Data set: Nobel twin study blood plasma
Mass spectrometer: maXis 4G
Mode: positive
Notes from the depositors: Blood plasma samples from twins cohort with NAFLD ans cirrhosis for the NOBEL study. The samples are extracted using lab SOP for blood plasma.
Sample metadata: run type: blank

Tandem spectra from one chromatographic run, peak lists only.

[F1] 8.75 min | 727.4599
strong (>30%): 727.4623
medium (5-30%): 183.0770 184.0761 186.0881 188.1065 287.1454 314.8299 460.2863 725.4391
weak (<5%): 121.0649 161.0962 184.0591 193.1085 197.1188 221.1343 256.1242 265.0296 265.1789 335.2530 347.2681 645.6761 725.7265

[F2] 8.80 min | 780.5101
strong (>30%): 184.0742 693.9937 780.5117
medium (5-30%): 89.0579 90.0622 129.0726 131.0513 134.0910 208.1190 209.1135 234.1972 253.1357 265.1484 277.2156 301.1860 316.2083 339.1990 378.2504 401.2234 402.1851 569.3032 721.0265

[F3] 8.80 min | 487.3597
strong (>30%): 487.3598
medium (5-30%): 133.0895 247.2061 359.2025 485.2069 485.3437
weak (<5%): 85.0988 121.0663 140.1146 145.0995 147.0803 179.0679 221.1337 229.1882 259.1128 312.2600 415.1569 447.5501 453.3182 465.3059 467.4840 469.3528

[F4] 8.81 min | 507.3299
strong (>30%): 507.3270
medium (5-30%): 327.2000 505.3594
weak (<5%): 93.0712 102.0642 123.1158 133.0889 137.0996 158.0718 171.0656 175.1125 177.1156 213.1158 291.2269 311.1035 335.7198 385.2924 413.1747 421.2148 451.2513 505.2166 505.2740

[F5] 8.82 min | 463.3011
strong (>30%): 463.3070
medium (5-30%): 85.0278 89.0544 101.0603 111.0423 121.0975 133.0854 186.1257 196.1320 198.0181 237.1065 273.1639 283.1717 383.1875 400.2978 411.2844 417.3360 423.2159 433.1953 461.3119
weak (<5%): 125.0960 141.1255

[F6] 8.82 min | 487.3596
strong (>30%): 487.3575
weak (<5%): 79.0166 89.0594 99.1178 133.0783 142.8318 155.0873 159.0391 165.0986 194.9930 197.1040 265.2127 291.2190 334.1606 359.2083 377.3361 387.3616 426.3159 431.3518 453.3537 457.1540 457.1827

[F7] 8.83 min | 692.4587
strong (>30%): 692.4583
medium (5-30%): 87.0449 117.0503 121.0639 133.0807 147.0777 179.0916 205.1075 209.1189 219.1187 228.0260 231.1764 233.1907 234.1922 266.9827 277.2114 392.2870 647.4308 676.4432 688.1721 689.4403 690.4330

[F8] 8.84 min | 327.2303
strong (>30%): 327.2300
medium (5-30%): 77.0055 291.2278 310.3103
weak (<5%): 87.0790 89.0694 95.0825 97.1009 121.0987 123.1230 128.0469 130.1376 174.1307 184.2015 199.1900 241.2173 249.1984 277.2167 283.1159 293.2830 309.2677 311.3050

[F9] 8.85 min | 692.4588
strong (>30%): 692.4578
medium (5-30%): 124.0836 133.0843 165.0887 184.0732 233.1903
weak (<5%): 87.0427 119.0508 121.0654 142.0885 146.0936 177.1089 187.0295 205.1055 277.2216 278.2289 295.8303 377.2272 391.2881 647.4307 689.4620 690.4808

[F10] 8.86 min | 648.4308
strong (>30%): 277.2173 648.4343
medium (5-30%): 99.0463 121.0634 133.0838 138.0623 165.0891 167.0689 168.0994 184.0699 194.1288 204.1516 209.1202 221.1337 233.1893 334.2564 399.2054 410.1121 427.3161 606.1123 628.4464 645.4965

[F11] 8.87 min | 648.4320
strong (>30%): 648.4332
medium (5-30%): 89.0579 184.0775 603.4074
weak (<5%): 133.0846 135.0776 147.0818 149.0960 179.0915 205.1090 207.7853 233.1929 277.2027 303.2380 361.1616 375.1626 439.3438 455.3619 491.2850 640.4252 645.4340 646.4984

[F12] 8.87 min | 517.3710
strong (>30%): 517.3699
medium (5-30%): 515.3590
weak (<5%): 101.1026 117.0908 119.0496 129.0698 136.9923 152.9919 175.1048 184.0704 235.1562 261.1366 280.1805 299.0666 299.6720 319.1389 325.0932 329.2274 335.2724 387.2364 399.2452 453.3545

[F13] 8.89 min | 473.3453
strong (>30%): 473.3423
medium (5-30%): 81.0678 455.3465
weak (<5%): 97.0666 97.9916 101.0600 133.0664 153.0506 159.1172 166.1299 167.1098 183.1191 185.0793 199.1139 251.0494 287.2019 316.1848 317.1520 391.0647 402.1282 428.0693 437.2475

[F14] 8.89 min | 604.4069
strong (>30%): 604.4064
medium (5-30%): 89.0584 121.0643 147.0779 165.0896 171.1457 184.0738 199.0621 208.2140 233.1885 234.1214 277.2178 283.0364 355.1965 359.2165 453.2536 475.2549 559.3889 587.3769 601.1386 601.4809 602.4733

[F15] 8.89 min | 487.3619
strong (>30%): 487.3622
medium (5-30%): 127.1131 297.2443 345.2220 467.1147
weak (<5%): 83.0519 117.0877 147.0472 162.9535 171.0034 239.2150 272.1999 354.2645 373.1483 395.2239 427.2242 441.2913 443.2849 461.1913 467.3217 473.0032 485.1577

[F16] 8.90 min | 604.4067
strong (>30%): 604.4036
medium (5-30%): 89.0572 121.0632 121.1029 184.0690 205.1124 233.1887 277.2150 322.2405 560.3851
weak (<5%): 133.0663 133.0844 153.1288 177.1072 245.1421 265.1650 276.1429 406.2932 429.2635 507.3257 601.3160 601.4805

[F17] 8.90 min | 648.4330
strong (>30%): 133.0849 648.4380
medium (5-30%): 86.0992 156.0929 161.0798 170.0550 177.1127 184.0715 223.1229 233.1953 258.1148 271.1607 277.2169 336.2130 347.2617 396.9847 459.1823 460.2788 603.4109 645.3317 645.5092 646.3255

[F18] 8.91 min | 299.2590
strong (>30%): 299.2606
medium (5-30%): 83.0855 84.0839 85.0635 85.1027 97.0994 126.1389 143.1452 155.1083 173.1304 176.1267 179.1461 181.1568 195.1171 209.0910 222.1941 235.2440 245.2342 246.2238 249.9904 281.2384 283.2572

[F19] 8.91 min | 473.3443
strong (>30%): 473.3449
medium (5-30%): 186.1254 346.1726
weak (<5%): 81.0733 97.0670 99.0846 99.1134 159.0607 175.0744 198.1054 227.1370 233.1712 237.1180 251.0527 254.1438 255.9422 282.1351 311.2731 403.2631 409.3733 425.3263 453.2647

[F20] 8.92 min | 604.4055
strong (>30%): 604.4053
medium (5-30%): 121.0661 133.0843 147.0823 233.1900 277.2122 601.3298
weak (<5%): 89.0611 117.0700 205.1080 249.1397 278.2224 287.1400 301.2397 308.1788 321.2183 334.2817 446.0576 553.9105 559.3763 560.3898 584.2751

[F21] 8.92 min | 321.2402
strong (>30%): 321.2429
medium (5-30%): 123.0812 161.1353 237.0818 282.1794 305.2442 317.9210
weak (<5%): 81.0687 111.0804 148.0936 233.0806 235.0625 251.0465 287.2357 302.2346 313.0936 319.1631 319.2196

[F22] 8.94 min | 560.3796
strong (>30%): 233.1903 560.3786
medium (5-30%): 89.0584 113.1311 121.0612 133.0880 161.1192 165.0878 243.1022 259.0780 277.2164 294.9728 297.1730 321.2385 329.2179 336.2674 403.2277 485.5081 515.3534 540.4355 543.3848 543.6656

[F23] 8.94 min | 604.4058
strong (>30%): 263.1647 604.4122
medium (5-30%): 87.0454 111.0213 115.0749 184.0744 207.1024 210.1151 216.0590 249.0499 267.1527 277.2181 292.1040 426.6776 448.3736 466.3928 490.1788 548.9938 559.3629 587.3793 601.4558 602.4634

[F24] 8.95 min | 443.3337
strong (>30%): 443.3345
weak (<5%): 111.0443 113.0584 127.1472 134.9888 148.0692 156.0621 168.0998 170.1995 175.1362 195.1069 203.0991 203.1793 217.1484 229.1889 247.2053 257.2084 271.1093 353.2989 371.2194 416.3058 425.2618

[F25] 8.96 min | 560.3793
strong (>30%): 560.3852
medium (5-30%): 121.0666 133.0871 147.0798 178.1206 191.0700 191.1124 193.1290 205.1097 225.1157 234.1913 235.1792 241.1063 266.9954 273.2129 277.2119 321.2426 383.1286 403.2332 515.3663 529.3400 549.3223

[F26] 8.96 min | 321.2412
strong (>30%): 321.2405
medium (5-30%): 98.0588 119.0845 165.0916 165.1257 235.0961 237.1081 276.0933 287.1596 292.1468 298.0639 303.1481 305.2498 319.1745 319.2287 319.2584
weak (<5%): 95.0845 135.0726 207.1690 256.2189 267.1684 319.6622

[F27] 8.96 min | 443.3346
strong (>30%): 443.3349
weak (<5%): 80.0551 106.0436 111.0726 121.0994 164.1107 173.0423 187.1523 215.1431 225.1271 233.1791 233.2230 243.1089 282.2829 283.2686 297.2414 310.0613 345.2723 399.0277 412.8216 425.2481 441.3702

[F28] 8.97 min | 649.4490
strong (>30%): 649.4474
weak (<5%): 95.0877 108.0178 117.9597 123.1156 133.0863 177.1208 184.0724 212.1331 221.1530 265.2067 276.1418 286.2859 313.1735 335.2150 367.2572 479.0740 522.3470 598.0044 646.5114 647.3794 647.4304

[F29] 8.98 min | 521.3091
strong (>30%): 521.3080
medium (5-30%): 518.3708 519.3345 519.3800
weak (<5%): 93.0717 102.0905 150.0508 163.1129 235.1301 247.2395 301.1605 309.1640 322.2414 340.6707 363.3018 373.2060 400.2716 415.1322 444.2063 450.2197 454.8259 503.3703

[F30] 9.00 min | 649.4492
strong (>30%): 649.4495
weak (<5%): 87.0431 104.9007 109.0991 123.0768 133.0835 157.0854 165.0945 184.0742 189.0890 205.1067 207.1374 265.1402 353.1745 363.2890 567.4314 620.2856 632.4411 646.4885 647.3744 647.4402 647.5038

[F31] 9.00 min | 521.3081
strong (>30%): 518.3748 521.3106
medium (5-30%): 140.0466 170.0592 183.1043 221.0877 337.1848 505.2368 507.3722 519.3274 519.3798
weak (<5%): 87.8952 133.9624 169.0819 172.0687 186.1225 197.1168 207.1790 210.1862 283.2231 358.8027 519.2661

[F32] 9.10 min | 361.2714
strong (>30%): 361.2702
medium (5-30%): 85.1005 149.0250 195.1243 281.1508 341.2267 341.2620
weak (<5%): 77.0057 94.0671 97.0681 109.0988 167.0354 169.1565 209.0265 252.0521 264.2375 269.2483 275.1581 297.2515 311.1518 316.2156 327.2650

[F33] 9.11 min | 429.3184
strong (>30%): 429.3164
medium (5-30%): 99.0785 121.0288 125.0989 149.1340 164.0815 165.0967 171.1493 175.0426 209.1469 237.1128 256.1695 271.1569 278.0473 309.2204 311.1763 311.2893 339.1442 404.9938 407.0856 413.2788 427.2205

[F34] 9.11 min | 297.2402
strong (>30%): 81.0324 253.2536 297.2379
medium (5-30%): 79.0469 81.0685 83.0500 109.1042 113.1301 123.1106 125.1358 137.1314 141.1284 157.1187 195.1221 198.1969 215.0212 219.2103 244.0507 252.1809 263.2395 279.2269 281.2604

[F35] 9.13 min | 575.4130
strong (>30%): 575.4089
medium (5-30%): 151.0774 183.1343 215.1265 313.0864 371.2179 517.3892 520.0350 572.3760 573.3978
weak (<5%): 75.0313 80.0563 161.0597 168.1053 182.0601 277.0953 308.2688 394.2095 447.2966 457.2223 475.2423 526.8303

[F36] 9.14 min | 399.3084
strong (>30%): 399.3091
medium (5-30%): 397.2913
weak (<5%): 97.0973 99.0500 113.1335 121.0630 123.0790 136.9302 167.1103 167.1547 171.0168 217.0354 237.2153 253.1409 262.8898 287.1161 316.1557 339.2809 360.2804 365.3163 381.2568 387.7314

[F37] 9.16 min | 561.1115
strong (>30%): 561.1066
medium (5-30%): 111.0762 118.0932 125.0961 205.1047 213.9698 225.0383 225.0640 227.0384 281.0456 299.0605 300.0716 301.0634 302.0649 315.2924 322.2360 323.0610 519.2056 527.1564 558.3623 559.1026
weak (<5%): 471.2615

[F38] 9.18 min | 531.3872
strong (>30%): 531.3824
medium (5-30%): 155.1085
weak (<5%): 127.9432 133.0655 143.0862 147.0803 227.1304 246.1191 251.0411 285.0110 329.2192 337.0163 345.1320 385.2388 393.9363 396.8756 448.4430 449.2119 482.7096 497.3412 528.4913 529.3401

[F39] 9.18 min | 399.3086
strong (>30%): 399.3083
medium (5-30%): 83.0496 151.1072 158.0235 172.1120 203.0382 237.2296 239.1282 299.2953 357.2021 366.2427 383.3180
weak (<5%): 169.0590 204.8815 223.1662 249.1296 253.2496 297.3108 329.2901 348.2898 366.2849 379.3142

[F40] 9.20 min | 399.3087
strong (>30%): 399.3087
medium (5-30%): 111.1191 113.0931 123.0857 370.1961 383.3233
weak (<5%): 107.0349 123.0404 128.0713 131.0745 133.0847 147.0529 151.1513 157.0737 160.1131 256.1122 301.0984 323.1407 331.8711 352.3280 381.3409 397.3283

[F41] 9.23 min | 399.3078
strong (>30%): 399.3078
medium (5-30%): 83.0864 95.0842 125.0628 287.1187 367.2009
weak (<5%): 137.0932 144.0831 146.0901 149.1323 160.9703 162.2107 177.1673 183.1012 195.1225 257.8831 291.0584 308.1450 337.1380 354.0797 361.3152 391.8137

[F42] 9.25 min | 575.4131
strong (>30%): 575.4139
weak (<5%): 80.0547 120.0800 153.1276 162.9930 181.0838 184.0702 219.0992 233.1963 275.2041 279.1553 292.0529 336.9851 409.1107 419.7646 482.4006 484.0875 496.3549 501.0104 559.3939 573.1282 573.3603

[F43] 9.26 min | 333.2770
strong (>30%): 333.2790
medium (5-30%): 83.0498 86.0188 89.0561 111.1183 123.0816 133.0827 135.1008 151.1005 159.1167 161.0388 165.0544 184.0550 189.1391 199.1111 207.0982 231.1036 260.1226 288.0640 293.2008 316.2610
weak (<5%): 331.2635

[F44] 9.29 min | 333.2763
strong (>30%): 333.2763
medium (5-30%): 81.0687 92.0575 108.0498 151.0950 174.0309 218.0728 221.1574 265.1663 268.2698 275.1957 295.1901 305.1267 331.2039 331.2583 331.3049
weak (<5%): 314.2812

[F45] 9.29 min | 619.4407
strong (>30%): 245.9355 540.0116 619.4372
medium (5-30%): 184.0752 225.9264 229.9211 235.1348 246.9196 267.9398 269.9362 274.9298 287.9425 289.9416 290.9321 311.9482 331.9562 373.9631 393.9720 413.9862 455.9917 477.9876 558.0248

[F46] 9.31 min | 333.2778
strong (>30%): 333.2768
medium (5-30%): 97.1035 99.0654 99.1208 109.1028 117.0594 137.0100 137.1306 176.9602 206.9515 213.1297 215.0474 237.1111 240.2749 242.8532 253.1089 275.1301 303.1986 313.2179 315.2836 331.2380 331.3023

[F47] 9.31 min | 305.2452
strong (>30%): 305.2489
medium (5-30%): 109.1026 123.1150 129.0811 135.1168 137.0034 151.1047 153.1238 170.9566 176.1549 198.0817 215.0419 227.1291 252.9802 259.1622 264.8638 267.7260 287.2138 288.0049 303.1144 303.1965
weak (<5%): 153.0104

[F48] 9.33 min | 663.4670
strong (>30%): 663.4661
medium (5-30%): 102.0692 179.0938 184.0731 353.3996 381.1512 440.3378 497.9954 550.6546 659.5127
weak (<5%): 87.0435 89.0627 91.0599 209.1181 235.1725 262.2662 279.2495 342.7431 359.0385 497.1418 648.4547 659.4615

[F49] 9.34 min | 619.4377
strong (>30%): 619.4385
medium (5-30%): 184.0759 204.9737 212.9167 229.9187 243.9420 246.9224 247.9301 289.9508 290.9339 309.9529 331.9519 351.9620 393.9725 413.9780 475.9945 477.9940 539.9987 558.0090
weak (<5%): 268.9182 274.9338 352.9439

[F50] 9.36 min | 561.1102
strong (>30%): 561.1125
medium (5-30%): 89.0608 93.0672 129.0524 211.0076 215.1453 283.0598 301.0637 421.9910
weak (<5%): 197.0520 209.0270 225.0449 261.1097 281.0590 319.1546 333.2070 337.2331 355.2453 383.7262 407.1221 413.2806 481.1635

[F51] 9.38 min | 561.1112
strong (>30%): 561.1086
medium (5-30%): 97.0656 109.1009 207.0212 223.0642 228.0473 300.0661 303.0584 313.1543 328.9637 465.2198 545.1904 559.2048 559.2713 559.3432
weak (<5%): 100.0751 171.1069 207.0973 208.0326 413.2987 435.0962 502.3544

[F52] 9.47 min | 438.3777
strong (>30%): 89.0598 239.1486 421.3528
medium (5-30%): 84.9636 118.0844 133.0851 137.1260 141.1581 177.1151 179.1151 184.0782 196.1258 223.0935 240.1537 247.0737 295.1425 297.9796 319.2952 422.3595 429.2911 436.3562 438.3768

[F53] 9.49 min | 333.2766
strong (>30%): 333.2766
medium (5-30%): 79.0226 91.0568 109.1053 119.0830 125.1352 137.1378 140.1158 153.0868 167.9890 169.0873 203.1856 207.0849 218.9960 221.0303 227.9270 243.1165 247.1318 294.2447 313.0184 317.1989 331.2639

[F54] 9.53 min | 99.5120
strong (>30%): 86.0207 87.0033 88.0039 96.0094 97.0130 98.0065
medium (5-30%): 97.1216

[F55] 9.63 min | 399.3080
strong (>30%): 399.3096
weak (<5%): 123.1168 126.0282 129.0401 137.0551 145.0130 172.1012 175.1024 189.0140 207.1966 226.0809 246.8556 257.1190 285.0634 311.2947 323.1669 331.1190 342.2062 361.3208 374.1465 379.3141 385.3185

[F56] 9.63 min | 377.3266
strong (>30%): 89.0612 133.0874 141.0900 149.0238 195.1209 251.0436 377.3271
medium (5-30%): 81.0709 127.1489 151.0959 152.0586 167.9497 177.1112 197.1339 210.0173 245.1113 271.2602 315.2903 336.7843 357.3029 371.3175 375.3017

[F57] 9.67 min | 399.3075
strong (>30%): 399.3091
weak (<5%): 77.0064 95.0155 105.0383 109.0281 116.0756 121.1003 123.1015 155.0708 161.0752 175.1116 178.1651 211.0864 214.1702 253.1340 296.2081 315.1054 352.2956 365.2228 385.0484 397.1766 397.2061

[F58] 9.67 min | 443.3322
strong (>30%): 443.3348
medium (5-30%): 95.0857 123.0800 124.0353 141.1626 147.0637 175.1466 192.0393 193.0887 193.1288 241.1493 272.1575 279.2898 281.1918 299.2646 356.2438 386.0091 441.2263 441.2552 441.3156
weak (<5%): 268.2724 391.3667

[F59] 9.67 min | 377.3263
strong (>30%): 77.0057 89.0585 124.9998 131.0749 133.0744 138.9920 148.0786 151.0980 184.0747 195.1241 196.0564 255.2298 289.2037 336.2973 355.8293 363.2989 375.3098
medium (5-30%): 86.0952 141.1699 151.0674 333.3002 360.8722

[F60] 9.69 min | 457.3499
strong (>30%): 457.3481
medium (5-30%): 95.0837 111.0805 121.0279 123.0413 123.1158 164.0822 177.1684 179.0722 179.1084 183.0622 201.9478 216.0525 249.1878 259.1558 285.2396 411.0553 425.3145 439.2684 441.3445 442.7624 455.2301

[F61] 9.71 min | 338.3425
strong (>30%): 338.3461
medium (5-30%): 83.0887 95.0828 100.0755 107.0864 123.1188 125.0268 125.0982 128.1088 141.0936 141.1346 142.1191 150.0614 165.1617 175.1445 198.1857 215.0357 226.2123 240.2255 303.3056 320.3083 321.3133

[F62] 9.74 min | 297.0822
strong (>30%): 248.9878 256.2626 265.0208 266.9991 281.0527 283.0320 284.0317
medium (5-30%): 191.0006 202.9984 209.0089 223.0267 225.0459 227.0261 249.9900 250.9885 253.2309 257.2636 268.9949 279.2430 282.0567 285.0096 297.0785

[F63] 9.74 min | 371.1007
strong (>30%): 285.0091 355.0701 369.3035
medium (5-30%): 91.0581 114.0895 248.9779 266.9995 268.9776 281.0495 282.0495 283.0277 286.0065 287.0044 299.0618 301.0631 303.0188 331.3048 356.0673 357.0753 358.0694 369.2307 371.0994
